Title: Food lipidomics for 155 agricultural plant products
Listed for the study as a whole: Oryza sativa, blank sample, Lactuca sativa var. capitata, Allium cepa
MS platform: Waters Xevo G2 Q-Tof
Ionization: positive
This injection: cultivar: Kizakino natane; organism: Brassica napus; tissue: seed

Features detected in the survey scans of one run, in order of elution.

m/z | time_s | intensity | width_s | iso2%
877.7224 | 325 | 1.2e3 | 10 | -
680.6165 | 325 | 8.9e2 | 8 | -
931.7828 | 325 | 8.2e2 | 8 | -
870.6876 | 325 | 3.4e2 | 7 | -
205.0848 | 325 | 3.3e2 | 7 | -
898.7078 | 327 | 1.8e3 | 5 | -
920.7433 | 327 | 1.4e3 | 9 | -
866.6678 | 327 | 1.1e3 | 9 | -
918.7449 | 327 | 1.1e3 | 13 | -
371.3166 | 327 | 9.2e2 | 15 | -
717.5788 | 327 | 8.8e2 | 6 | -
784.5714 | 327 | 7.6e2 | 6 | -
156.1110 | 327 | 3.8e2 | 8 | -
171.1292 | 328 | 4.8e2 | 6 | -
931.7089 | 328 | 4.4e2 | 3 | -
798.6732 | 328 | 3.8e2 | 4 | -
545.5056 | 328 | 1.5e3 | 3 | -
671.4137 | 328 | 1.5e3 | 5 | -
669.4142 | 328 | 1.3e3 | 4 | -
949.7997 | 328 | 6.4e2 | 9 | -
195.1219 | 328 | 6.4e2 | 15 | -
939.7603 | 328 | 6.2e2 | 7 | -
449.3235 | 328 | 5.5e2 | 5 | -
428.3804 | 328 | 4.8e2 | 3 | -
450.3460 | 328 | 4.8e2 | 2 | -
229.1979 | 328 | 4.6e2 | 8 | -
872.6985 | 328 | 4.1e2 | 9 | -
338.3452 | 329 | 6.2e2 | 18 | -
806.6419 | 329 | 5.9e2 | 5 | -
444.4009 | 329 | 5.8e2 | 12 | -
936.7320 | 329 | 4.8e2 | 8 | -
967.7443 | 329 | 3.6e2 | 6 | -
786.6032 | 329 | 1.0e3 | 7 | -
945.7156 | 329 | 7.5e2 | 6 | -
393.2954 | 329 | 4.9e2 | 16 | -
933.7167 | 329 | 4.6e2 | 4 | -
879.7241 | 329 | 3.9e2 | 11 | -
187.1284 | 329 | 3.9e2 | 7 | -
267.1466 | 329 | 3.8e2 | 4 | -
586.5338 | 330 | 1.4e3 | 5 | -
624.5487 | 330 | 1.3e3 | 5 | -
663.5670 | 330 | 1.2e3 | 1 | -
938.7535 | 330 | 5.0e2 | 4 | -
102.0933 | 330 | 3.7e2 | 6 | -
371.3117 | 330 | 6.8e2 | 3 | -
226.1811 | 330 | 4.8e2 | 4 | -
923.7610 | 330 | 1.1e3 | 4 | -
867.6921 | 330 | 4.4e2 | 4 | -
251.1817 | 331 | 1.5e3 | 4 | -
139.0454 | 331 | 7.7e2 | 2 | -
198.1557 | 331 | 5.1e2 | 6 | -
418.2399 | 331 | 4.3e2 | 3 | -
127.1146 | 331 | 4.1e2 | 2 | -
413.2654 | 331 | 1.0e3 | 5 | -
942.7502 | 331 | 7.9e2 | 2 | -
207.1597 | 331 | 6.3e2 | 32 | -
338.3397 | 331 | 6.2e2 | 17 | -
876.6998 | 331 | 5.5e2 | 2 | -
893.7346 | 331 | 5.1e2 | 4 | -
421.3271 | 331 | 5.1e2 | 4 | -
400.3494 | 331 | 4.0e2 | 4 | -
624.5598 | 331 | 7.2e2 | 2 | -
951.6974 | 331 | 5.8e2 | 4 | -
931.7682 | 331 | 4.0e2 | 2 | -
662.5697 | 332 | 1.8e3 | 8 | -
190.9583 | 332 | 1.8e3 | 34 | -
824.6986 | 332 | 1.3e3 | 5 | 19
901.7204 | 332 | 1.3e3 | 4 | -
965.7643 | 332 | 1.2e3 | 3 | -
921.7412 | 332 | 1.0e3 | 4 | -
951.7307 | 332 | 9.0e2 | 11 | -
199.1667 | 332 | 5.9e2 | 4 | -
151.0972 | 332 | 1.2e3 | 3 | -
789.6341 | 332 | 9.7e2 | 3 | -
616.5622 | 332 | 9.1e2 | 4 | -
918.7285 | 332 | 7.1e2 | 3 | -
195.1255 | 332 | 6.8e2 | 2 | -
441.2897 | 332 | 4.7e2 | 4 | -
251.1864 | 332 | 1.6e3 | 9 | -
228.1984 | 332 | 1.4e3 | 30 | -
788.6298 | 332 | 1.1e3 | 4 | -
907.6786 | 332 | 8.3e2 | 4 | -
616.5727 | 332 | 8.1e2 | 6 | -
591.4935 | 332 | 7.1e2 | 3 | -
114.0911 | 332 | 6.3e2 | 6 | -
293.1706 | 332 | 3.4e2 | 3 | -
684.2004 | 333 | 1.6e3 | 5 | 19
960.7374 | 333 | 6.8e2 | 11 | -
952.7079 | 333 | 4.0e2 | 4 | -
875.6989 | 333 | 3.7e2 | 4 | -
826.6620 | 333 | 3.7e2 | 5 | -
742.6241 | 333 | 9.2e2 | 6 | -
258.1115 | 333 | 9.0e2 | 4 | -
922.7775 | 333 | 8.0e2 | 8 | -
530.5182 | 333 | 4.8e2 | 3 | -
633.4910 | 334 | 1.4e3 | 5 | -
950.8108 | 334 | 1.3e3 | 3 | -
433.3264 | 334 | 6.6e2 | 6 | -
428.3880 | 334 | 5.3e2 | 4 | -
919.7363 | 334 | 5.1e2 | 5 | -
187.1260 | 334 | 3.8e2 | 4 | -
421.3200 | 334 | 3.6e2 | 21 | -
279.1603 | 335 | 1.5e3 | 44 | -
601.5388 | 335 | 8.9e2 | 5 | -
943.7371 | 335 | 8.7e2 | 5 | -
634.4787 | 335 | 7.0e2 | 6 | -
828.6754 | 335 | 3.8e2 | 5 | -
907.7018 | 335 | 1.1e3 | 5 | -
313.2731 | 335 | 5.7e2 | 6 | -
792.6690 | 335 | 5.6e2 | 5 | -
899.7102 | 335 | 4.6e2 | 4 | -
167.0337 | 335 | 4.5e2 | 4 | -
950.6886 | 335 | 3.8e2 | 18 | -
912.7441 | 335 | 3.3e2 | 12 | -
953.7342 | 336 | 7.0e2 | 8 | -
966.8018 | 336 | 5.5e2 | 8 | -
111.0921 | 336 | 4.4e2 | 16 | -
934.7214 | 336 | 8.8e2 | 5 | -
922.7387 | 336 | 8.8e2 | 8 | -
371.3170 | 336 | 7.2e2 | 12 | -
970.8102 | 336 | 6.2e2 | 6 | -
428.3771 | 336 | 5.7e2 | 9 | -
874.7064 | 336 | 5.3e2 | 20 | -
596.5418 | 336 | 4.5e2 | 5 | -
738.6083 | 336 | 4.3e2 | 7 | -
237.1696 | 336 | 4.2e2 | 5 | -
945.7742 | 338 | 1.3e3 | 5 | -
768.6340 | 338 | 9.0e2 | 5 | -
893.7139 | 338 | 7.6e2 | 8 | -
910.7078 | 338 | 7.3e2 | 5 | -
477.3650 | 338 | 6.4e2 | 14 | -
651.5728 | 338 | 5.1e2 | 7 | -
932.6824 | 338 | 4.6e2 | 6 | -
694.5889 | 339 | 1.0e3 | 7 | -
687.5989 | 339 | 9.4e2 | 8 | -
909.7271 | 339 | 8.0e2 | 11 | -
941.7749 | 339 | 5.9e2 | 14 | -
748.5968 | 339 | 4.7e2 | 10 | -
896.7168 | 339 | 4.0e2 | 7 | -
628.5556 | 340 | 1.5e3 | 7 | -
228.1956 | 340 | 1.5e3 | 18 | -
944.7364 | 340 | 1.4e3 | 10 | -
918.7431 | 340 | 6.8e2 | 8 | -
749.6119 | 340 | 5.6e2 | 12 | -
766.6435 | 340 | 5.6e2 | 9 | -
666.6063 | 341 | 1.3e3 | 12 | -
708.5928 | 341 | 1.3e3 | 6 | -
787.6123 | 341 | 1.1e3 | 12 | -
925.7093 | 341 | 7.4e2 | 6 | -
728.6323 | 341 | 6.8e2 | 6 | -
951.7872 | 341 | 6.7e2 | 8 | -
784.5866 | 341 | 3.9e2 | 9 | -
893.6736 | 341 | 3.8e2 | 10 | -
727.6405 | 341 | 3.6e2 | 5 | -
708.6039 | 342 | 1.2e3 | 10 | -
921.7597 | 342 | 1.2e3 | 19 | -
754.6428 | 342 | 1.1e3 | 9 | -
924.7275 | 342 | 9.6e2 | 5 | -
905.7696 | 342 | 9.0e2 | 5 | -
876.7449 | 342 | 7.4e2 | 9 | -
710.6117 | 342 | 6.3e2 | 6 | -
765.6297 | 342 | 6.1e2 | 8 | -
923.6725 | 342 | 5.4e2 | 17 | -
433.3334 | 342 | 5.3e2 | 9 | -
961.7649 | 342 | 4.3e2 | 13 | -
754.6564 | 343 | 1.4e3 | 9 | -
922.7644 | 343 | 1.2e3 | 13 | -
712.6203 | 343 | 6.9e2 | 7 | -
877.7176 | 343 | 4.3e2 | 7 | -
681.5997 | 345 | 1.4e3 | 10 | -
727.4456 | 345 | 5.6e2 | 9 | -
293.1718 | 345 | 5.0e2 | 10 | -
941.7553 | 346 | 8.9e2 | 9 | -
935.7370 | 346 | 8.6e2 | 8 | -
195.1223 | 346 | 6.6e2 | 13 | -
726.6127 | 346 | 5.5e2 | 6 | -
888.7116 | 346 | 5.1e2 | 6 | -
371.3107 | 348 | 8.1e2 | 16 | -
384.3482 | 348 | 5.1e2 | 16 | -
883.7152 | 348 | 4.1e2 | 11 | -
941.7425 | 348 | 4.0e2 | 11 | -
876.7258 | 349 | 1.0e3 | 10 | -
947.6692 | 349 | 7.5e2 | 7 | -
444.4002 | 349 | 6.4e2 | 4 | -
891.7199 | 349 | 3.6e2 | 12 | -
909.7146 | 350 | 1.6e3 | 7 | -
790.6506 | 350 | 1.3e3 | 9 | -
590.5544 | 350 | 1.1e3 | 8 | -
962.7664 | 350 | 9.0e2 | 13 | -
940.7692 | 350 | 4.2e2 | 4 | -
251.1860 | 351 | 1.4e3 | 7 | -
925.7748 | 351 | 1.1e3 | 15 | -
911.7284 | 351 | 1.0e3 | 6 | -
907.7356 | 351 | 8.9e2 | 5 | -
629.5440 | 351 | 4.9e2 | 5 | -
954.7493 | 351 | 8.4e2 | 3 | -
910.6885 | 351 | 5.2e2 | 2 | -
669.5495 | 351 | 4.8e2 | 4 | -
936.7646 | 351 | 4.8e2 | 6 | -
226.1829 | 351 | 4.1e2 | 7 | -
